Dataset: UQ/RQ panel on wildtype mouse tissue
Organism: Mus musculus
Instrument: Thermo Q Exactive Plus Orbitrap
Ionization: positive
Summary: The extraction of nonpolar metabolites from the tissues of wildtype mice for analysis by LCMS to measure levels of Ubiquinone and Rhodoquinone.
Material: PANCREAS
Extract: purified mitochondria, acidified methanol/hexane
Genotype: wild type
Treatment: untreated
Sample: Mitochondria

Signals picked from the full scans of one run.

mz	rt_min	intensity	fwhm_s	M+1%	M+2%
711.557	4.43	2.8e4	8	78	-
923.197	4.43	2.6e4	6	-	-
782.674	4.43	2.5e4	6	-	-
699.044	4.43	2.5e4	8	-	-
957.748	4.43	2.4e4	3	-	-
887.662	4.44	4.8e4	9	-	-
793.540	4.44	4.1e4	7	-	-
698.556	4.44	3.8e4	7	-	-
866.148	4.44	3.6e4	9	-	-
895.714	4.44	3.3e4	6	-	-
681.606	4.44	3.2e4	5	-	-
737.634	4.44	3.1e4	7	-	-
910.691	4.44	2.8e4	6	-	-
825.688	4.44	2.7e4	3	-	-
862.645	4.44	2.4e4	8	-	-
633.522	4.45	6.4e4	5	-	-
780.676	4.45	5.1e4	9	-	-
738.650	4.45	4.9e4	6	-	-
882.727	4.45	4.7e4	7	60	-
952.745	4.45	3.2e4	8	-	-
978.770	4.45	3.2e4	7	57	-
846.608	4.45	3.1e4	6	78	-
671.549	4.45	2.6e4	9	-	-
767.673	4.45	2.4e4	4	-	-
780.535	4.45	2.3e4	2	-	-
801.630	4.46	4.3e4	7	-	-
699.414	4.46	4.2e4	5	-	-
655.017	4.46	2.7e4	6	-	-
948.750	4.46	2.3e4	7	-	-
752.504	4.47	7.4e4	6	-	-
608.570	4.47	6.7e4	8	-	-
630.631	4.47	6.3e4	6	-	-
669.417	4.47	6.2e4	3	-	-
770.585	4.47	5.6e4	4	-	-
615.623	4.47	5.3e4	22	-	-
800.627	4.47	4.8e4	6	-	-
774.446	4.47	4.5e4	9	-	-
824.684	4.47	4.3e4	5	-	-
796.543	4.47	4.2e4	21	-	-
971.776	4.47	3.7e4	7	-	-
839.713	4.47	3.7e4	4	-	-
902.696	4.47	3.3e4	6	-	-
677.031	4.47	3.2e4	7	-	-
976.728	4.47	3.0e4	9	-	-
907.638	4.47	2.9e4	4	-	-
655.379	4.47	2.7e4	12	-	-
957.765	4.47	2.5e4	4	-	-
801.111	4.47	2.4e4	6	-	-
633.639	4.47	2.4e4	14	-	-
843.642	4.48	4.7e4	7	-	-
737.655	4.48	3.7e4	9	-	-
871.682	4.48	3.6e4	5	-	-
729.575	4.48	3.4e4	6	-	-
704.627	4.48	2.9e4	6	-	-
640.587	4.48	2.8e4	2	-	-
683.531	4.48	2.3e4	10	-	-
636.575	4.49	7.9e4	3	-	-
736.631	4.49	6.0e4	7	-	-
743.597	4.49	4.5e4	7	-	-
631.548	4.49	4.0e4	4	-	-
874.617	4.49	3.2e4	4	-	-
653.597	4.49	2.8e4	2	-	-
716.232	4.50	6.5e4	2	-	-
738.638	4.50	5.3e4	4	-	-
896.738	4.50	4.6e4	3	-	-
692.610	4.50	4.4e4	9	-	-
865.716	4.50	4.1e4	4	-	-
806.688	4.50	3.3e4	2	-	-
757.085	4.50	2.8e4	5	-	-
860.608	4.51	7.0e4	5	59	-
652.579	4.51	6.9e4	4	-	-
744.450	4.51	3.4e4	6	-	-
876.669	4.51	3.1e4	4	-	-
625.585	4.51	3.1e4	6	-	-
677.493	4.52	7.5e4	4	-	-
717.424	4.52	7.5e4	3	45	-
767.510	4.52	6.6e4	3	-	-
673.537	4.52	6.2e4	15	-	-
743.437	4.52	6.1e4	3	-	-
821.569	4.52	4.4e4	5	-	-
966.784	4.52	2.5e4	9	-	-
694.630	4.53	8.3e4	6	47	-
852.717	4.53	7.3e4	8	-	-
798.656	4.53	6.0e4	8	-	-
799.635	4.53	5.8e4	6	-	-
843.679	4.53	5.1e4	7	-	-
629.554	4.53	5.0e4	9	-	-
717.547	4.53	5.0e4	9	-	-
796.694	4.53	4.8e4	7	-	-
775.579	4.53	4.7e4	17	-	-
755.603	4.53	4.6e4	4	-	-
750.506	4.53	4.0e4	4	-	-
818.467	4.53	3.8e4	4	-	-
868.711	4.53	3.5e4	10	-	-
825.677	4.53	3.4e4	9	-	-
976.775	4.53	3.2e4	4	-	-
882.714	4.53	2.9e4	6	-	-
854.713	4.53	2.6e4	5	-	-
966.772	4.53	2.6e4	10	-	-
926.765	4.54	8.4e4	4	71	42
837.560	4.54	7.9e4	5	-	-
749.512	4.54	7.9e4	5	-	-
813.640	4.54	7.7e4	9	-	-
706.506	4.54	7.6e4	6	-	-
812.637	4.54	7.2e4	7	-	-
799.649	4.54	7.0e4	6	-	-
844.658	4.54	6.9e4	6	80	-
708.631	4.54	6.6e4	14	-	-
766.667	4.54	6.0e4	19	-	-
801.658	4.54	5.9e4	6	-	-
731.557	4.54	5.9e4	9	-	-
668.518	4.54	5.7e4	5	-	-
657.554	4.54	5.7e4	5	-	-
857.669	4.54	5.6e4	9	-	-
776.546	4.54	5.5e4	5	-	-
856.657	4.54	5.4e4	6	-	-
915.728	4.54	5.2e4	6	-	-
914.740	4.54	5.1e4	4	-	-
818.622	4.54	5.1e4	4	-	-
820.717	4.54	4.4e4	7	-	-
602.527	4.54	4.3e4	3	-	-
780.553	4.54	4.0e4	6	-	-
724.653	4.54	4.0e4	15	-	-
796.680	4.54	3.9e4	7	-	-
895.747	4.54	3.9e4	4	-	-
884.732	4.54	3.9e4	15	-	-
913.716	4.54	3.7e4	7	-	-
875.729	4.54	3.7e4	6	-	-
972.769	4.54	3.4e4	14	84	-
693.610	4.54	3.3e4	6	-	-
894.765	4.54	3.3e4	6	-	-
992.755	4.54	3.2e4	7	-	-
942.725	4.54	3.2e4	7	-	-
841.687	4.54	3.1e4	13	-	-
840.696	4.54	3.1e4	10	-	-
946.737	4.54	2.9e4	6	76	-
988.739	4.54	2.5e4	6	64	-
794.699	4.55	7.7e4	4	-	-
812.511	4.55	7.4e4	3	47	-
694.459	4.55	7.1e4	3	-	-
811.588	4.55	7.1e4	7	-	-
806.573	4.55	6.4e4	6	-	-
710.646	4.55	6.3e4	6	-	-
766.660	4.55	6.0e4	8	45	-
952.781	4.55	6.0e4	5	71	-
707.485	4.55	5.6e4	3	-	-
896.748	4.55	5.4e4	6	-	-
726.596	4.55	5.2e4	9	-	-
740.631	4.55	4.7e4	9	-	-
871.706	4.55	4.6e4	11	-	-
666.624	4.55	4.6e4	4	-	-
917.699	4.55	4.6e4	4	-	-
668.621	4.55	4.5e4	9	-	-
897.739	4.55	4.4e4	17	-	-
862.640	4.55	4.4e4	4	-	-
741.610	4.55	4.1e4	6	-	-
853.732	4.55	4.1e4	4	74	-
916.690	4.55	4.1e4	4	-	-
606.552	4.55	4.1e4	14	-	-
944.725	4.55	4.0e4	9	-	-
880.751	4.55	3.8e4	6	-	-
805.590	4.55	3.8e4	7	-	-
887.681	4.55	3.7e4	8	-	-
826.690	4.55	3.6e4	12	-	-
996.806	4.55	3.5e4	5	65	-
776.670	4.55	3.4e4	4	73	-
827.682	4.55	3.4e4	6	-	-
929.729	4.55	3.3e4	10	91	-
975.750	4.55	2.9e4	7	-	-
718.621	4.55	2.9e4	3	-	-
782.688	4.55	2.5e4	10	-	-
678.596	4.56	6.1e4	17	-	-
936.770	4.56	6.0e4	5	-	-
910.764	4.56	6.0e4	6	73	52
729.612	4.56	5.6e4	12	-	-
722.660	4.56	5.4e4	3	-	-
740.613	4.56	5.1e4	6	-	-
670.559	4.56	5.1e4	6	64	-
743.623	4.56	4.9e4	13	-	-
742.606	4.56	4.7e4	4	-	-
898.771	4.56	4.7e4	5	-	-
878.749	4.56	4.5e4	5	-	-
681.616	4.56	4.4e4	9	-	-
754.663	4.56	4.2e4	6	-	-
649.601	4.56	4.1e4	4	-	-
849.605	4.56	3.6e4	5	-	-
647.582	4.56	3.1e4	6	-	-
797.669	4.56	3.0e4	15	-	-
806.703	4.56	3.0e4	9	-	-
621.547	4.56	2.9e4	17	-	-
693.621	4.56	2.4e4	7	-	-
711.441	4.56	2.4e4	2	-	-
648.578	4.57	5.3e4	5	-	-
918.733	4.57	5.2e4	2	-	-
707.643	4.57	5.0e4	6	-	-
682.615	4.57	4.7e4	8	-	-
765.683	4.57	4.2e4	6	-	-
730.249	4.57	3.1e4	2	-	-
781.684	4.57	2.9e4	15	-	-
701.428	4.58	5.3e4	4	-	-
736.517	4.58	3.6e4	2	-	-
866.741	4.59	6.9e4	7	57	-
752.519	4.59	6.8e4	3	49	-
834.715	4.59	5.3e4	8	-	-
716.556	4.59	4.1e4	4	-	-
718.542	4.59	3.1e4	7	-	-
691.043	4.59	2.7e4	2	-	-
767.524	4.59	2.6e4	5	-	-
835.738	4.59	2.6e4	3	-	-
956.868	4.60	7.5e4	4	-	-
868.751	4.60	4.5e4	5	-	-
652.609	4.60	3.8e4	4	-	-
732.640	4.60	3.7e4	5	-	-
978.789	4.60	3.5e4	5	-	-
742.621	4.60	3.4e4	7	-	-
836.731	4.60	3.1e4	4	-	-
908.758	4.61	5.2e4	7	80	-
846.636	4.61	2.6e4	5	-	-
600.574	4.62	8.3e4	4	-	-
817.610	4.62	3.4e4	5	-	-
925.785	4.62	3.1e4	6	-	-
750.673	4.62	3.0e4	3	-	-
922.799	4.62	2.8e4	3	-	-
845.649	4.62	2.7e4	4	-	-
934.760	4.62	2.7e4	6	68	-
670.428	4.62	2.4e4	4	-	-
822.713	4.63	8.2e4	6	59	38
858.671	4.63	6.2e4	12	-	-
688.624	4.63	5.5e4	3	69	-
777.553	4.63	5.0e4	21	-	-
608.580	4.63	4.9e4	3	-	-
741.459	4.63	4.9e4	2	-	-
650.613	4.63	4.8e4	9	-	-
720.640	4.64	7.5e4	6	55	-
632.645	4.64	6.0e4	4	-	-
931.741	4.64	5.3e4	4	48	-
730.574	4.64	4.8e4	8	-	-
672.522	4.64	4.7e4	16	-	-
791.571	4.64	4.6e4	5	-	-
702.543	4.64	4.4e4	4	-	-
851.678	4.64	4.4e4	5	-	-
843.702	4.64	3.2e4	4	-	-
929.741	4.64	2.8e4	3	-	-
891.719	4.64	2.6e4	3	-	-
726.582	4.64	2.5e4	4	-	-
770.570	4.66	8.1e4	5	-	-
744.550	4.66	7.5e4	5	-	-
715.603	4.66	6.4e4	3	-	-
944.746	4.66	5.9e4	4	-	-
812.680	4.66	5.8e4	4	-	-
816.651	4.66	5.5e4	5	-	-
647.989	4.66	5.2e4	2	-	-
634.982	4.66	4.7e4	3	49	-
798.677	4.66	3.1e4	4	-	-
931.234	4.66	2.8e4	3	-	-
950.793	4.66	2.8e4	6	-	-
899.751	4.66	2.6e4	4	-	-
926.783	4.67	7.3e4	4	81	-
863.613	4.67	6.0e4	6	-	-
722.652	4.67	5.0e4	5	42	-
859.683	4.67	4.9e4	14	-	-
746.647	4.67	4.5e4	2	-	-
886.705	4.67	3.6e4	3	-	-
881.745	4.67	3.4e4	5	-	-
883.717	4.67	3.0e4	4	-	-
982.805	4.67	2.9e4	4	-	-
870.730	4.67	2.8e4	4	-	-
630.617	4.68	7.1e4	6	-	-
934.739	4.68	6.8e4	3	-	-
800.641	4.68	6.5e4	8	76	-
629.571	4.68	5.2e4	2	-	-
818.613	4.68	3.5e4	5	-	-
862.620	4.69	6.2e4	3	-	-
748.540	4.69	4.9e4	23	-	-
811.349	4.70	7.1e4	5	60	-
836.720	4.70	5.7e4	10	71	-
707.493	4.70	5.1e4	7	-	-
980.792	4.71	5.0e4	7	-	-
768.548	4.71	4.9e4	8	-	-
703.621	4.71	4.0e4	5	-	-
798.519	4.71	3.5e4	7	-	-
681.677	4.71	8.4e4	5	-	-
647.433	4.71	8.1e4	2	-	-
713.442	4.71	6.7e4	5	-	-
783.564	4.71	6.5e4	12	-	-
850.379	4.71	6.3e4	4	-	-
606.387	4.71	5.3e4	4	-	-
807.563	4.71	5.2e4	10	-	-
841.519	4.71	4.3e4	2	-	-
662.953	4.72	8.2e4	4	-	-
766.376	4.72	8.1e4	3	-	-
708.767	4.72	7.7e4	5	-	-
664.823	4.72	7.4e4	3	-	-
600.471	4.72	7.0e4	308	-	-
691.920	4.72	6.7e4	3	-	-
810.359	4.72	6.0e4	4	-	-
608.497	4.72	5.3e4	3	-	-
666.344	4.72	5.2e4	2	-	-
845.640	4.72	4.9e4	9	-	-
670.414	4.72	4.1e4	5	-	-
756.347	4.72	3.9e4	3	-	-
612.511	4.72	3.7e4	4	-	-
631.626	4.72	2.7e4	6	-	-
791.538	4.73	8.0e4	11	-	-
669.418	4.73	5.8e4	3	-	-
855.331	4.73	4.8e4	4	-	-
702.618	4.73	4.5e4	4	-	-
643.369	4.73	4.1e4	14	-	-
796.544	4.74	8.0e4	10	-	-
748.553	4.74	5.8e4	6	-	-
934.730	4.75	6.1e4	5	-	-
946.754	4.75	3.8e4	6	-	-
869.711	4.75	3.2e4	15	-	-
600.558	4.76	7.5e4	3	-	-
844.641	4.76	6.2e4	8	-	-
849.591	4.76	5.2e4	4	-	-
614.483	4.76	5.0e4	7	-	-
601.559	4.76	4.9e4	3	-	-
624.601	4.76	4.3e4	4	-	-
818.703	4.76	4.0e4	2	-	-
846.640	4.76	3.7e4	9	-	-
702.526	4.76	3.3e4	5	-	-
635.466	4.76	3.2e4	34	-	-
658.603	4.77	7.9e4	4	-	-
633.587	4.77	6.7e4	4	-	-
689.523	4.77	4.4e4	5	-	-
894.735	4.77	4.4e4	5	-	-
608.504	4.77	3.7e4	4	-	-
929.743	4.77	3.2e4	7	-	-
798.666	4.77	2.6e4	4	-	-
917.705	4.77	2.5e4	9	-	-
779.689	4.77	2.3e4	6	-	-
716.639	4.78	4.6e4	4	-	-
774.581	4.78	4.5e4	4	-	-
778.706	4.78	3.8e4	5	-	-
801.645	4.78	2.9e4	4	-	-
770.558	4.79	6.7e4	9	-	-
934.743	4.79	5.1e4	4	-	-
746.559	4.79	4.9e4	10	-	-
807.576	4.79	4.5e4	4	-	-
850.735	4.79	4.3e4	7	64	-
633.478	4.79	3.7e4	4	-	-
768.534	4.79	3.6e4	4	-	-
854.576	4.79	2.7e4	20	-	-
856.701	4.79	2.7e4	6	-	-
706.640	4.79	2.5e4	3	-	-
787.593	4.80	7.8e4	4	-	-
628.818	4.80	7.7e4	2	-	-
811.600	4.80	7.5e4	15	-	-
646.838	4.80	7.2e4	2	-	-
628.387	4.80	6.7e4	3	44	-
806.560	4.80	6.5e4	4	-	-
921.741	4.80	6.1e4	4	-	-
692.655	4.80	6.0e4	9	-	-
744.552	4.80	5.9e4	2	-	-
685.568	4.80	5.3e4	3	-	-
775.573	4.80	5.2e4	8	-	-
741.497	4.80	5.0e4	3	-	-
655.636	4.80	4.2e4	3	-	-
874.746	4.80	3.9e4	3	-	-
896.745	4.80	3.9e4	4	-	-
919.710	4.80	3.4e4	7	-	-
886.713	4.80	3.1e4	6	-	-
822.728	4.80	3.0e4	3	-	-
799.679	4.80	2.9e4	13	-	-
855.727	4.80	2.9e4	7	-	-
861.494	4.80	2.8e4	6	-	-
636.994	4.80	2.8e4	4	77	-
733.550	4.80	2.8e4	10	-	-
841.708	4.80	2.8e4	7	-	-
619.534	4.80	2.4e4	4	-	-
747.573	4.81	6.9e4	9	-	-
812.628	4.81	4.0e4	9	-	-
686.559	4.81	3.7e4	3	-	-
625.479	4.81	3.5e4	6	61	-
749.537	4.81	3.4e4	6	-	-
885.736	4.81	2.9e4	4	-	-
915.725	4.81	2.7e4	17	-	-
804.590	4.81	2.7e4	7	-	-
985.727	4.81	2.6e4	4	64	-
624.487	4.81	2.4e4	3	-	-
677.465	4.82	8.4e4	4	-	-
703.543	4.82	5.7e4	9	-	-
694.629	4.82	4.9e4	6	-	-
776.567	4.82	4.1e4	16	-	-
742.635	4.82	3.3e4	6	-	-
964.706	4.82	3.2e4	7	-	-
828.661	4.84	7.5e4	2	73	47
694.495	4.84	7.2e4	3	-	-
806.727	4.84	5.6e4	7	-	-
834.587	4.84	5.6e4	7	-	-
698.599	4.84	5.3e4	9	-	-
705.513	4.84	4.5e4	5	49	-
738.670	4.84	3.3e4	8	-	-
836.734	4.84	3.0e4	4	59	-
780.693	4.84	2.9e4	6	-	-
682.620	4.84	2.8e4	12	-	-
767.514	4.84	2.5e4	6	-	-
624.609	4.85	5.3e4	5	-	-
621.432	4.85	4.4e4	8	-	-
